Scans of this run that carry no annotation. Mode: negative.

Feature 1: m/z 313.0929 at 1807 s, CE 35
[150.9641] 100,
[160.9569] 7,
[295.1401] 5

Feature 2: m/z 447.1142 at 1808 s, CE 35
[151.0947] 13,
[151.9297] 38,
[152.9705] 19,
[161.0237] 16,
[162.9694] 45,
[175.0785] 4,
[177.0717] 20,
[178.9766] 21,
[193.1086] 8,
[205.0842] 5,
[207.0230] 23,
[217.0829] 4,
[219.1004] 10,
[225.1120] 9,
[253.2128] 4,
[271.1454] 41,
[297.2052] 13,
[315.1193] 100,
[316.1012] 4,
[320.2281] 32,
[321.1851] 8,
[357.2781] 5,
[401.2020] 19,
[403.2655] 10,
[411.1062] 5,
[429.2483] 15

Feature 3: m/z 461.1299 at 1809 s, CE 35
[151.9492] 15,
[152.9711] 5,
[167.0138] 100,
[190.9846] 4,
[293.3053] 6,
[329.1207] 14,
[417.4332] 7,
[442.1671] 7,
[443.0962] 5

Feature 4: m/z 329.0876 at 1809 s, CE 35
[166.9784] 90,
[168.0298] 100

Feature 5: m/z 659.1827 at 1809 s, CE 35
[299.3727] 8,
[311.1329] 7,
[329.1846] 100,
[430.9874] 4,
[513.4140] 11,
[528.4730] 4

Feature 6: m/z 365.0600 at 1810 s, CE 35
[166.9955] 78,
[329.1615] 100

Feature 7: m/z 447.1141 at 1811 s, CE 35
[150.9591] 18,
[152.0069] 42,
[152.9498] 15,
[160.9026] 23,
[163.0635] 45,
[176.9801] 36,
[178.9715] 25,
[207.0838] 22,
[218.9928] 9,
[253.0121] 5,
[271.0733] 42,
[297.1285] 17,
[315.1144] 100,
[316.2343] 8,
[320.1101] 50,
[321.2147] 5,
[401.2406] 17,
[403.3290] 19,
[411.1551] 6,
[429.2085] 25

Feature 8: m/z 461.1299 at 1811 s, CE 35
[151.9581] 16,
[167.0435] 100,
[293.1930] 8,
[329.2096] 14,
[415.2226] 4,
[417.3698] 12,
[442.2354] 9,
[443.1279] 4

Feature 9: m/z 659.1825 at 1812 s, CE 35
[329.1601] 100,
[613.3426] 8,
[615.2191] 8,
[623.2437] 6,
[640.9555] 4

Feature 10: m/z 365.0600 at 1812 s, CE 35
[167.0561] 59,
[329.1389] 100

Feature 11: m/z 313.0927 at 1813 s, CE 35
[106.9538] 5,
[150.9696] 100,
[160.9961] 10,
[174.9203] 4,
[193.1101] 6,
[294.9717] 12

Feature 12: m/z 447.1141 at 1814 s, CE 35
[134.9608] 9,
[151.1008] 35,
[151.9797] 41,
[152.9688] 54,
[161.0320] 14,
[162.9488] 51,
[177.0282] 22,
[179.0274] 27,
[187.0819] 7,
[206.9511] 25,
[208.0747] 8,
[218.9446] 13,
[225.1457] 7,
[237.0520] 10,
[253.0710] 8,
[271.1540] 62,
[297.1751] 13,
[315.1904] 100,
[316.0178] 12,
[320.2070] 36,
[321.2582] 7,
[385.1315] 7,
[401.1584] 45,
[403.1514] 25,
[410.0376] 8,
[413.0188] 13,
[429.1276] 33,
[430.1361] 8

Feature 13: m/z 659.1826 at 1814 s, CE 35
[233.1185] 7,
[329.1246] 100,
[354.1309] 9,
[371.0912] 10,
[528.1933] 4,
[581.0879] 4,
[595.7617] 5,
[613.4129] 16,
[614.1420] 14,
[626.9361] 8,
[641.0588] 49,
[643.6933] 12

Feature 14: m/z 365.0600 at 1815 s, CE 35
[151.9491] 6,
[166.9169] 67,
[319.0602] 6,
[329.1252] 100

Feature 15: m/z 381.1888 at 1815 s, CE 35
[335.1398] 100

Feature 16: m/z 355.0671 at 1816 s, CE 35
[191.0466] 100,
[209.1011] 30,
[337.0930] 12

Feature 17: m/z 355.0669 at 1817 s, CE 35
[147.1185] 6,
[191.0482] 100,
[209.0623] 35,
[309.1458] 5,
[337.1192] 17

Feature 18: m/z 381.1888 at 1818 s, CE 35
[335.0883] 100,
[363.2448] 6

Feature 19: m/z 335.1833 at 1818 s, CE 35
[155.1253] 5,
[173.0410] 6,
[276.1010] 100,
[291.0590] 6,
[293.1130] 25,
[317.2223] 10

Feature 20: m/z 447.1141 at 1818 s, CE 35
[151.0406] 33,
[151.8884] 53,
[153.0226] 64,
[154.0996] 17,
[161.0271] 17,
[163.0709] 24,
[175.0338] 9,
[177.0093] 25,
[179.0488] 35,
[193.0233] 14,
[207.1908] 33,
[237.1447] 11,
[270.9552] 40,
[271.9352] 8,
[297.1528] 15,
[315.0454] 100,
[316.2079] 16,
[317.2020] 13,
[320.2012] 23,
[363.9999] 11,
[386.4754] 11,
[401.0896] 48,
[402.2308] 55,
[403.3925] 25,
[404.8263] 8,
[412.0551] 26,
[429.2117] 26,
[430.0457] 29

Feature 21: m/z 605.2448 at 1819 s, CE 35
[267.0262] 7,
[324.3849] 25,
[342.9551] 20,
[365.1193] 8,
[395.2414] 11,
[399.7860] 12,
[425.2743] 15,
[459.4563] 9,
[470.7542] 13,
[483.2960] 46,
[497.4857] 18,
[498.9152] 16,
[508.9969] 19,
[512.2540] 12,
[512.9542] 8,
[515.2258] 18,
[517.2071] 8,
[525.1607] 12,
[537.2250] 20,
[559.1245] 29,
[560.6070] 62,
[561.4413] 10,
[564.7228] 19,
[573.9105] 63,
[582.2867] 51,
[586.9013] 100,
[587.6119] 11,
[595.8223] 20

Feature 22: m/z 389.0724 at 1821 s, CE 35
[129.0002] 6,
[147.0281] 7,
[172.9317] 7,
[190.9651] 100,
[209.0712] 5,
[371.0458] 26

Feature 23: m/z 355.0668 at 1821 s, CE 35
[147.0665] 6,
[190.9850] 100,
[209.0640] 38,
[309.1293] 5,
[337.0060] 19

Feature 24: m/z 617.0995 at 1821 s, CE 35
[190.9034] 21,
[320.0216] 4,
[327.1745] 5,
[371.1672] 34,
[383.1970] 8,
[389.1369] 100,
[419.3019] 7,
[501.4726] 5,
[529.3614] 7,
[556.4884] 9,
[581.0955] 44,
[598.9333] 63,
[599.5568] 8

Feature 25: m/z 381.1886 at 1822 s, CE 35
[335.0931] 100,
[363.1984] 8

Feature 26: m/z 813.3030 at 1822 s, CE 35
[306.1214] 18,
[441.3551] 15,
[579.1992] 25,
[619.3923] 36,
[693.2959] 100,
[725.7175] 33,
[764.5184] 15,
[777.2922] 61,
[780.9597] 30,
[782.0563] 83,
[794.9666] 66,
[795.6534] 13

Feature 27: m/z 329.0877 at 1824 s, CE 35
[166.9547] 100,
[191.0271] 9,
[311.0038] 8

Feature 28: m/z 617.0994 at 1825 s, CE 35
[191.0455] 29,
[357.1626] 4,
[371.2276] 32,
[383.0390] 5,
[383.9488] 4,
[389.1418] 100,
[401.1501] 5,
[419.0322] 29,
[437.2885] 21,
[469.1553] 5,
[572.4370] 7,
[573.4248] 4,
[580.5491] 11,
[581.1605] 57,
[597.7610] 14,
[598.9997] 58,
[600.4229] 7,
[608.2146] 8

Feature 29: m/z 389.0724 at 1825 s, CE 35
[128.9805] 7,
[147.0900] 21,
[173.0601] 6,
[190.9378] 100,
[192.0605] 74,
[208.9549] 19,
[231.0562] 5,
[243.9915] 6,
[261.1407] 10,
[303.1632] 5,
[305.6740] 5,
[338.2851] 4,
[344.1712] 34,
[346.2866] 26,
[354.2313] 22,
[356.2941] 18,
[360.1330] 11,
[371.0420] 8,
[372.0000] 35,
[373.2345] 12,
[381.2208] 11

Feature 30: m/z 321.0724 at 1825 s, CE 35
[114.9353] 7,
[173.9411] 12,
[187.1167] 10,
[188.0381] 6,
[205.0772] 13,
[206.0868] 11,
[241.1029] 24,
[259.1313] 31,
[277.1786] 6,
[284.9969] 12,
[287.0636] 4,
[303.1475] 100

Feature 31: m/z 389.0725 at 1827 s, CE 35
[129.0033] 6,
[146.9484] 9,
[172.9236] 6,
[191.0236] 100,
[209.0765] 5,
[343.2288] 5,
[371.1736] 38

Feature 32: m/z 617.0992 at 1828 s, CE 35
[184.2256] 4,
[191.0789] 18,
[227.0905] 4,
[259.0422] 4,
[327.1142] 8,
[338.9521] 5,
[371.1189] 24,
[375.2983] 7,
[378.0986] 8,
[383.1716] 4,
[389.1436] 100,
[401.0615] 5,
[419.1742] 25,
[502.0764] 6,
[520.4560] 7,
[571.2368] 5,
[572.4638] 6,
[580.1339] 9,
[580.9691] 42,
[585.0125] 7,
[595.6664] 4,
[596.7381] 5,
[599.1046] 66

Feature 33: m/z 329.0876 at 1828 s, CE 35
[146.9574] 7,
[166.9154] 100,
[190.9375] 18,
[209.1024] 7,
[283.0543] 7,
[285.1413] 7,
[311.0458] 9

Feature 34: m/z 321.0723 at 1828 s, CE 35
[174.0608] 16,
[186.9884] 10,
[188.0780] 5,
[204.9385] 6,
[206.1159] 14,
[241.2019] 33,
[259.1761] 30,
[275.0945] 5,
[285.1289] 5,
[303.0952] 100

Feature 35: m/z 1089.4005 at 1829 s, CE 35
[525.4269] 5,
[680.5038] 5,
[731.2949] 5,
[749.0039] 6,
[808.4048] 7,
[815.4346] 11,
[826.3224] 13,
[833.3839] 5,
[877.5266] 21,
[895.2628] 36,
[909.2832] 10,
[917.4401] 6,
[927.3976] 39,
[941.7163] 6,
[943.3777] 48,
[961.3262] 91,
[979.4570] 16,
[993.4473] 12,
[996.4518] 10,
[1005.6362] 37,
[1011.6500] 5,
[1019.3278] 5,
[1023.4972] 63,
[1027.5059] 9,
[1037.3848] 21,
[1045.4199] 15,
[1055.4875] 64,
[1071.2775] 100

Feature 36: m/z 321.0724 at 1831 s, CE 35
[114.9181] 5,
[174.0252] 27,
[186.9700] 11,
[187.9732] 9,
[205.0071] 10,
[206.0078] 17,
[214.9924] 5,
[241.1021] 25,
[259.1287] 42,
[277.0401] 4,
[284.9763] 6,
[303.1432] 100

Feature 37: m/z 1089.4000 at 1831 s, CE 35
[623.4951] 4,
[663.5184] 4,
[749.2701] 5,
[792.0821] 5,
[815.3181] 6,
[821.4335] 7,
[826.0050] 6,
[877.3763] 27,
[891.3270] 8,
[895.4816] 16,
[917.2821] 15,
[926.9812] 16,
[943.2583] 48,
[961.3530] 100,
[979.6350] 6,
[992.6799] 4,
[1005.5275] 46,
[1023.0913] 16,
[1023.8264] 7,
[1037.1360] 23,
[1045.4031] 7,
[1052.6824] 8,
[1055.2787] 26,
[1070.8917] 13,
[1071.5262] 82

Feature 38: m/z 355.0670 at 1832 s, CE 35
[108.9309] 6,
[153.0314] 31,
[190.9926] 100,
[192.0293] 52,
[209.0405] 41,
[210.0505] 20,
[241.1039] 5,
[266.1980] 8,
[310.0035] 5,
[338.1116] 21

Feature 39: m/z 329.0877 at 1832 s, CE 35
[151.8965] 4,
[167.0564] 100,
[173.0792] 8,
[190.9456] 83,
[209.0613] 29,
[283.0655] 10,
[285.1125] 9,
[311.1443] 43

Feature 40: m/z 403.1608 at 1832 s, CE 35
[130.9465] 4,
[143.1328] 6,
[151.9636] 18,
[159.1813] 4,
[161.0114] 24,
[167.0556] 100,
[179.1058] 42,
[223.1107] 24,
[241.1820] 10,
[291.6900] 15,
[344.0917] 6,
[357.2027] 20,
[359.0866] 11,
[367.9654] 5,
[384.9951] 54

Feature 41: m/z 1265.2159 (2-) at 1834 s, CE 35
[1225.5303] 12,
[1226.2042] 4,
[1234.1697] 28,
[1234.9211] 62,
[1243.4490] 100,
[1247.5347] 11,
[1248.2638] 15

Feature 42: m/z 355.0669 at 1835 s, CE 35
[107.9783] 4,
[146.8729] 5,
[152.9011] 31,
[191.0307] 100,
[192.0470] 54,
[202.1672] 4,
[208.9551] 48,
[210.1335] 18,
[338.0479] 20,
[338.9191] 5

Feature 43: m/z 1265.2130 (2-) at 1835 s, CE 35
[878.8514] 4,
[1086.5964] 4,
[1106.0332] 5,
[1225.2090] 7,
[1226.0232] 21,
[1226.8269] 9,
[1234.5800] 84,
[1235.2981] 69,
[1239.3676] 5,
[1243.5420] 100,
[1244.1951] 55,
[1247.9395] 42,
[1248.6775] 10

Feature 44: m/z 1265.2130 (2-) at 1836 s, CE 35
[1225.4570] 17,
[1226.1304] 11,
[1234.2865] 100,
[1243.1711] 82,
[1247.3090] 12,
[1248.1296] 8

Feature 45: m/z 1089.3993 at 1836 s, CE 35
[337.3908] 5,
[623.4907] 10,
[731.6078] 6,
[771.6824] 7,
[833.3531] 8,
[859.5259] 6,
[877.3408] 29,
[895.5989] 12,
[909.2156] 8,
[927.4680] 14,
[943.1345] 30,
[961.3845] 68,
[979.3452] 9,
[1005.6102] 23,
[1023.4713] 18,
[1037.5723] 11,
[1045.6255] 8,
[1055.5588] 18,
[1067.0237] 15,
[1071.4109] 100

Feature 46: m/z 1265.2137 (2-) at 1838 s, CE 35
[1226.0381] 16,
[1234.5195] 92,
[1235.2908] 12,
[1243.4265] 100,
[1247.1803] 8,
[1247.9800] 20

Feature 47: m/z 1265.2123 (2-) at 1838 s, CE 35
[1225.5833] 15,
[1226.3672] 20,
[1234.5571] 85,
[1235.3362] 45,
[1239.5244] 4,
[1243.4988] 100,
[1244.2655] 33,
[1247.9561] 35,
[1248.8345] 11

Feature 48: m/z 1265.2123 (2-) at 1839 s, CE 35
[1086.1108] 7,
[1225.4459] 21,
[1234.1638] 87,
[1234.8044] 21,
[1239.3029] 5,
[1243.1437] 100,
[1247.4565] 24,
[1248.2195] 4

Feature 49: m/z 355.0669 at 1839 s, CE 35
[146.9249] 4,
[153.0311] 16,
[191.0072] 100,
[191.9794] 41,
[209.0614] 24,
[210.0933] 23,
[310.2161] 6,
[337.0322] 7,
[338.1242] 21

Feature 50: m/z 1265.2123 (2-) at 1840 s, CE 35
[1105.9714] 6,
[1226.3954] 9,
[1227.1912] 5,
[1234.9658] 70,
[1235.8081] 22,
[1243.7189] 53,
[1244.4152] 54,
[1247.9241] 18,
[1248.8480] 15,
[1960.3744] 100

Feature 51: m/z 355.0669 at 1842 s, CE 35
[190.9571] 100,
[209.1411] 33,
[337.0452] 13

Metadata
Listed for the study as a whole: food metagenome, blank sample
Instrument: LTQ-FT (Thermo Fisher Scientific)
Run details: food: Tofu; organism: food metagenome
Project: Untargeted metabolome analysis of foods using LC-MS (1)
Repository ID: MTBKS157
